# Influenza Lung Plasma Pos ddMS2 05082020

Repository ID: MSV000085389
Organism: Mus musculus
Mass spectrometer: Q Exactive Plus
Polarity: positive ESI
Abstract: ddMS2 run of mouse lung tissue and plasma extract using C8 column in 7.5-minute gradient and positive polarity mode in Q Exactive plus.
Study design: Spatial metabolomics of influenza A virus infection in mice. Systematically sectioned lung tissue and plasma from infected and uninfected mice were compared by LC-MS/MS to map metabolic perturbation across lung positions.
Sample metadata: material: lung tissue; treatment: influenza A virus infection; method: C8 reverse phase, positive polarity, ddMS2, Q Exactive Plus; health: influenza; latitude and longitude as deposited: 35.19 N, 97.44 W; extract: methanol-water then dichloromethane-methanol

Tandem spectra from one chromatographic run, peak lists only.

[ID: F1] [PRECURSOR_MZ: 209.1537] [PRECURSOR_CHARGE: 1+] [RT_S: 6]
(55.0551 | 47) (67.0551 | 63) (69.0707 | 60)
(71.0863 | 39) (79.0550 | 68) (81.0706 | 58)
(83.0499 | 34) (83.0863 | 35) (91.0550 | 38)
(93.0706 | 100) (95.0498 | 56) (95.0862 | 58)
(107.0860 | 50) (109.1017 | 27) (121.1016 | 42)
(127.0128 | 36) (163.1487 | 26) (209.1532 | 83)

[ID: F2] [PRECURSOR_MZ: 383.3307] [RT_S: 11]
(57.0708 | 11) (67.0551 | 12) (69.0707 | 16)
(81.0707 | 44) (83.0863 | 10) (93.0706 | 15)
(95.0863 | 29) (105.0706 | 15) (107.0861 | 15)
(109.1019 | 17) (119.0862 | 10) (121.1016 | 10)
(135.1174 | 13) (147.1174 | 15) (157.1018 | 11)
(161.1329 | 11) (365.3211 | 15) (383.3298 | 100)

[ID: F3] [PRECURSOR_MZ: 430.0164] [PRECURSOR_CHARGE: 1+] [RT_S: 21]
(124.9382 | 18) (136.0622 | 13) (142.9486 | 25)
(152.0569 | 7) (164.9308 | 41) (169.9864 | 100)
(180.9047 | 21) (184.9594 | 9) (185.9602 | 20)
(186.9130 | 6) (196.8784 | 9) (226.9690 | 6)
(282.8539 | 6) (283.0197 | 9) (286.9913 | 15)
(296.0650 | 7) (305.0018 | 86) (311.9257 | 8)

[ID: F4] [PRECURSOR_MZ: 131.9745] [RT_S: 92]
(69.0707 | 5) (86.0972 | 100) (90.9040 | 11)
(97.0083 | 9) (99.0040 | 40) (122.0198 | 71)

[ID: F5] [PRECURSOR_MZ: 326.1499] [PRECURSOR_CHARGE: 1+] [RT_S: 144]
(87.0448 | 8) (91.0549 | 33) (108.0450 | 8)
(120.0451 | 10) (130.0170 | 10) (130.0657 | 35)
(147.0919 | 9) (156.0118 | 16) (175.0747 | 20)
(204.0775 | 47) (218.0931 | 38) (235.0958 | 22)
(266.1295 | 100) (276.1138 | 25) (281.1292 | 23)
(285.0215 | 16) (294.1247 | 13) (308.1404 | 11)

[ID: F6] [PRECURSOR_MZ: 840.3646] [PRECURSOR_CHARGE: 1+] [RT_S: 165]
(483.1280 | 5) (497.1436 | 12) (498.1513 | 40)
(557.1646 | 49) (616.1775 | 100)

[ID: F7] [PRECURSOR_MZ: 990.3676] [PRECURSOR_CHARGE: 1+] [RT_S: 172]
(483.1279 | 6) (497.1435 | 13) (498.1512 | 41)
(557.1645 | 49) (616.1774 | 100)

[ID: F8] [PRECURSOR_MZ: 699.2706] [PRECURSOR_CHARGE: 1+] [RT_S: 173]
(107.0498 | 100) (261.1027 | 20) (276.1137 | 6)
(278.1294 | 6) (288.1137 | 38) (394.1559 | 34)
(422.1509 | 13) (592.2224 | 7) (671.2774 | 21)

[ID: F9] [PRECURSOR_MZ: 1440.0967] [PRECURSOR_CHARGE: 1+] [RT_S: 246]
(125.0004 | 22) (184.0740 | 100) (706.5381 | 14)
(734.5706 | 16) (1440.1041 | 19)

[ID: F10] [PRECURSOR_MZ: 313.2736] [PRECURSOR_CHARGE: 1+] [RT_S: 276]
(57.0345 | 11) (57.0709 | 36) (67.0552 | 9)
(69.0708 | 7) (71.0864 | 22) (81.0708 | 11)
(83.0866 | 10) (85.1019 | 10) (91.0550 | 22)
(95.0863 | 21) (97.1019 | 5) (109.1016 | 9)
(149.0231 | 10) (176.0924 | 6) (250.0410 | 5)
(309.0049 | 6) (313.2737 | 100)

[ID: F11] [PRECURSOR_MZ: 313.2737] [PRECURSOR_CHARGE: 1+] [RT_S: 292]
(57.0345 | 13) (57.0708 | 41) (67.0552 | 10)
(69.0708 | 8) (71.0862 | 26) (81.0706 | 8)
(85.1021 | 12) (91.0550 | 18) (95.0864 | 8)
(97.1020 | 6) (109.1017 | 12) (149.0240 | 8)
(239.2364 | 6) (313.2736 | 100)

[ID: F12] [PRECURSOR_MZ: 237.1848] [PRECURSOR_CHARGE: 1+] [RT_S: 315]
(67.0551 | 5) (125.0159 | 100) (152.0266 | 7)
(163.0315 | 17) (179.0630 | 26) (189.0469 | 5)
(207.0577 | 27) (220.0896 | 32)

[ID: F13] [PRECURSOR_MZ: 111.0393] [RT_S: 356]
(78.9997 | 5) (88.0050 | 100) (97.0103 | 50)

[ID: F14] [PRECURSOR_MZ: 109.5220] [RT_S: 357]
(77.9995 | 17) (87.0048 | 100) (96.0101 | 10)

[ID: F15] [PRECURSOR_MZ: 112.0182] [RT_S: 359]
(79.9972 | 5) (88.0050 | 6) (89.0027 | 100)
(98.0080 | 55) (112.0183 | 5)

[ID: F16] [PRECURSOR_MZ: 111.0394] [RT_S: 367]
(56.9657 | 7) (78.9996 | 5) (87.0048 | 8)
(88.0050 | 100) (97.0103 | 51)

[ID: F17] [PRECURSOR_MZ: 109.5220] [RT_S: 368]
(77.9996 | 15) (87.0048 | 100) (96.0101 | 10)

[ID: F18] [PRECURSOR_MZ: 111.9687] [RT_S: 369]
(70.9427 | 6) (79.9974 | 4) (88.0050 | 8)
(89.0027 | 100) (97.0103 | 4) (98.0079 | 56)

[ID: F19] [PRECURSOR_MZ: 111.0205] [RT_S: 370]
(56.9658 | 6) (78.9994 | 5) (87.0048 | 23)
(88.0050 | 100) (97.0102 | 47) (99.0141 | 6)

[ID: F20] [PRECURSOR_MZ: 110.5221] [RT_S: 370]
(72.9379 | 5) (77.9995 | 17) (87.0048 | 100)
(88.0049 | 22) (96.0100 | 9) (97.0102 | 10)

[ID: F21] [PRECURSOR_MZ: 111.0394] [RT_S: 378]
(56.9657 | 4) (78.9995 | 4) (87.0048 | 13)
(88.0050 | 100) (97.0102 | 47)

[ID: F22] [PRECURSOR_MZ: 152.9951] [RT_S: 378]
(70.9426 | 73) (79.0550 | 4) (83.0498 | 9)
(88.9531 | 17) (111.9690 | 100) (129.9794 | 22)
(152.9955 | 6)

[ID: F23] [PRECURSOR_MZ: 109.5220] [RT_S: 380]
(77.9996 | 15) (87.0048 | 100) (96.0100 | 12)

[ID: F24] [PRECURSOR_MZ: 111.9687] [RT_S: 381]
(70.9426 | 11) (88.0049 | 8) (89.0027 | 100)
(98.0080 | 53) (107.0131 | 4)

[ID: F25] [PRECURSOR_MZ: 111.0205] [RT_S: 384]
(87.0048 | 26) (88.0050 | 100) (97.0102 | 49)

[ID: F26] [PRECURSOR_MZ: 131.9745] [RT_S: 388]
(69.0708 | 4) (72.9381 | 6) (80.9937 | 4)
(86.0972 | 100) (90.9039 | 26) (97.0084 | 8)
(99.0040 | 39) (122.0198 | 83)

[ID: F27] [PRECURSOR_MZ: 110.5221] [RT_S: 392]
(72.9379 | 5) (77.9995 | 15) (87.0048 | 100)
(88.0049 | 23) (96.0100 | 9) (97.0102 | 13)

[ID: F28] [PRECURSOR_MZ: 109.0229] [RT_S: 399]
(67.0551 | 9) (74.9985 | 5) (77.0019 | 14)
(81.0707 | 4) (86.0071 | 100) (95.0124 | 11)

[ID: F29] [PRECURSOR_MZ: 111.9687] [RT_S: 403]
(70.9426 | 32) (88.0050 | 8) (88.9531 | 11)
(89.0027 | 100) (97.0102 | 5) (98.0079 | 55)
(107.0132 | 5) (111.9689 | 4)

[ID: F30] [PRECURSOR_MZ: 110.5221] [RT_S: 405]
(72.9379 | 4) (77.9995 | 14) (87.0048 | 100)
(88.0049 | 34) (96.0100 | 9) (97.0102 | 18)

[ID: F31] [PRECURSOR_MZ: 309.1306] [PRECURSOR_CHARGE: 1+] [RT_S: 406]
(59.9312 | 9) (67.0549 | 4) (69.0707 | 7)
(71.0865 | 6) (72.9380 | 9) (83.0861 | 5)
(84.9606 | 6) (90.9482 | 5) (93.0707 | 7)
(95.0859 | 6) (113.9638 | 6) (141.9593 | 7)
(155.9302 | 5) (159.9703 | 5) (210.9899 | 5)
(257.8767 | 10) (285.8724 | 12) (309.1317 | 100)

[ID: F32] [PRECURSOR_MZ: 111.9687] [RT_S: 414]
(70.9426 | 35) (88.0050 | 9) (88.9531 | 13)
(89.0027 | 100) (97.0102 | 4) (98.0080 | 58)
(111.9690 | 5)

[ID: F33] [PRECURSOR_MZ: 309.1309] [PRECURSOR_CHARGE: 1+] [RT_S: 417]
(52.9153 | 4) (57.0706 | 6) (59.9312 | 8)
(67.0552 | 6) (70.0560 | 4) (81.0709 | 6)
(84.9606 | 7) (95.0860 | 6) (113.9645 | 11)
(141.9592 | 9) (159.9694 | 7) (237.8466 | 5)
(257.8772 | 10) (301.9257 | 5) (309.1308 | 100)

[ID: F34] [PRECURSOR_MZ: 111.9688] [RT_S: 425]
(70.9427 | 35) (79.9974 | 4) (88.0051 | 6)
(88.9532 | 15) (89.0028 | 100) (97.0103 | 4)
(98.0080 | 54) (111.9690 | 5)

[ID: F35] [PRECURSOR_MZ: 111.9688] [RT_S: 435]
(70.9426 | 31) (79.9973 | 5) (88.0050 | 8)
(88.9531 | 15) (89.0027 | 100) (98.0079 | 57)
(111.9689 | 4)

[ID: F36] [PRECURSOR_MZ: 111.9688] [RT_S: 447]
(70.9427 | 27) (88.0050 | 7) (88.9531 | 14)
(89.0027 | 100) (98.0080 | 54) (111.9689 | 4)
